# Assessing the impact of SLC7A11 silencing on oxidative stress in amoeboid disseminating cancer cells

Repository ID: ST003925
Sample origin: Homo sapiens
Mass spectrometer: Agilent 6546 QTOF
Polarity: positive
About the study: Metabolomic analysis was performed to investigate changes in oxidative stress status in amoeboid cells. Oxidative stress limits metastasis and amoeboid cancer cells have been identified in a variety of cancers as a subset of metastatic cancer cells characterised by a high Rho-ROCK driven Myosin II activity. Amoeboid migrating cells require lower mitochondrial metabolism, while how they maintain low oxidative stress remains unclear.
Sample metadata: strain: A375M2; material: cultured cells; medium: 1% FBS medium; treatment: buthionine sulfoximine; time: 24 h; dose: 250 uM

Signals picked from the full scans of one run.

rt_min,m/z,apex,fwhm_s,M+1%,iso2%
15.50,648.223,2.2e5,5,34,9
15.52,288.287,5.1e4,4,17,-
15.57,327.129,7.3e4,5,21,-
15.60,293.145,8.3e4,6,16,3
15.60,211.142,8.0e4,6,13,-
15.77,648.224,2.0e6,6,36,8
15.77,664.197,2.1e5,6,35,16
15.77,626.241,5.0e4,6,33,9
15.78,214.251,2.4e5,7,16,2
15.80,431.091,5.5e4,5,28,7
15.88,230.246,9.3e4,6,16,-
15.95,228.267,7.9e4,5,18,-
15.97,273.089,5.0e4,5,23,-
16.13,158.153,1.2e5,6,11,-
16.15,648.224,4.1e5,6,36,8
16.17,342.371,6.0e4,5,26,-
16.22,225.147,1.5e5,6,17,2
16.22,247.129,5.3e4,6,14,-
16.42,773.270,2.0e5,6,43,10
16.60,253.262,1.5e5,5,18,2
16.77,270.314,4.5e4,5,24,-
16.83,372.118,7.2e4,5,20,-
16.97,333.165,2.3e5,6,21,3
16.97,311.183,1.0e5,6,22,3
16.97,255.121,5.8e4,6,17,-
16.97,209.116,4.8e4,5,12,-
16.97,237.110,4.5e4,6,15,-
17.00,367.207,7.7e4,9,26,4
17.10,340.355,5.6e4,5,27,-
17.22,304.298,8.4e6,5,24,3
17.22,212.236,4.5e5,5,16,1
17.23,242.283,7.8e4,8,24,-
17.33,412.318,6.4e4,5,34,8
17.37,437.191,1.2e6,6,29,5
17.37,453.165,1.0e6,6,26,10
17.37,867.366,1.2e5,5,52,20
17.37,415.209,1.2e5,5,29,5
17.37,474.257,9.0e4,7,31,7
17.37,851.392,5.7e4,5,57,17
17.37,460.266,5.4e4,7,31,6
17.38,342.371,4.5e4,5,28,-
17.48,340.355,5.7e4,4,24,-
17.52,553.366,5.0e4,16,-,-
17.57,323.144,2.4e5,7,19,3
17.77,257.113,1.7e5,6,19,3
17.77,399.146,5.3e4,5,25,-
17.80,298.345,1.3e5,5,27,3
17.90,310.233,7.8e4,7,21,-
18.15,919.474,8.4e4,5,54,19
18.20,453.207,1.1e5,15,25,6
18.22,435.196,1.2e5,6,27,5
18.25,303.155,4.8e4,6,18,-
18.32,332.329,2.0e6,5,27,3
18.32,240.267,1.0e5,5,19,-
18.33,402.356,3.4e5,6,25,4
18.33,283.261,5.4e4,6,18,-
18.35,339.110,9.6e4,5,22,4
18.35,823.310,8.6e4,6,53,14
18.35,451.191,5.9e4,9,28,-
18.35,147.079,5.2e4,5,12,-
18.48,429.238,6.3e4,65,-,-
18.52,414.267,8.3e4,67,-,-
18.53,428.371,1.7e5,5,28,-
18.57,413.264,3.0e5,64,-,-
18.57,284.329,7.3e4,6,26,-
18.65,326.376,1.9e6,5,27,3
18.72,149.022,6.1e4,50,-,-
18.75,734.521,6.5e4,6,43,12
18.80,690.496,1.1e5,6,43,11
18.80,695.452,5.3e4,6,35,47
18.82,549.234,5.0e4,5,28,-
18.87,646.470,1.7e5,6,38,10
18.87,651.425,7.2e4,6,34,22
18.92,602.444,2.5e5,6,32,9
18.92,365.113,2.4e5,5,28,-
18.92,607.399,8.5e4,6,31,13
18.92,221.094,5.5e4,5,19,-
18.92,105.033,5.3e4,5,9,-
18.97,324.360,4.9e4,11,24,-
18.98,558.418,2.8e5,6,30,8
18.98,563.373,1.0e5,6,35,9
19.00,371.115,7.1e4,5,24,-
19.02,147.079,9.7e4,5,11,-
19.03,514.392,3.1e5,6,29,6
19.03,519.347,1.1e5,6,30,8
19.03,347.181,7.1e4,5,18,-
19.03,325.199,4.5e4,6,23,-
19.07,360.360,7.6e4,4,32,-
19.08,475.321,1.3e5,6,30,6
19.10,470.366,2.6e5,6,29,6
19.13,426.340,1.8e5,7,29,5
19.13,431.295,1.8e5,6,27,5
19.13,409.313,4.5e4,5,24,-
19.15,430.387,4.0e5,5,28,6
19.15,311.293,5.0e4,5,19,-
19.17,365.287,6.7e4,6,23,-
19.18,387.269,2.2e5,6,25,4
19.18,382.314,1.1e5,6,21,5
19.20,343.243,1.6e5,6,22,5
19.20,321.262,8.9e4,6,19,-
19.20,299.217,5.9e4,6,18,-
19.22,569.360,4.7e4,113,-,-
19.28,312.361,6.0e4,7,27,-
19.32,358.978,2.0e5,8,18,61
19.35,532.408,6.0e4,35,-,-
19.37,345.165,5.6e4,5,20,-
19.42,289.152,9.5e4,6,13,-
19.42,351.133,9.3e4,5,26,5
19.42,209.095,8.8e4,5,16,-
19.55,235.168,6.3e4,6,18,-
19.55,569.290,4.6e4,12,30,-
19.60,386.379,5.0e5,24,31,-
19.62,352.244,4.6e4,5,23,-
19.67,561.227,9.0e4,5,36,7
19.69,221.116,6.1e5,7,14,2
19.69,299.160,2.9e5,7,20,3
19.69,294.205,2.0e5,7,20,3
19.69,161.095,1.4e5,7,12,-
19.69,203.105,1.0e5,7,16,-
19.69,277.178,8.5e4,7,24,-
19.72,841.545,4.8e4,6,46,14
19.72,836.590,4.5e4,6,60,16
19.77,792.564,9.7e4,5,46,-
19.77,797.519,6.1e4,6,47,15
19.80,521.203,6.6e4,5,31,-
19.84,748.538,1.6e5,6,42,11
19.84,753.493,1.2e5,6,39,12
19.85,421.218,5.3e5,5,23,4
19.85,416.262,6.0e4,5,27,-
19.85,399.235,5.0e4,5,25,-
19.89,489.207,1.0e6,5,26,6
19.89,709.467,1.9e5,5,40,10
19.89,484.252,1.9e5,5,32,6
19.89,395.204,7.7e4,5,23,-
19.90,704.512,2.5e5,5,37,11
19.90,365.134,4.8e4,10,25,-
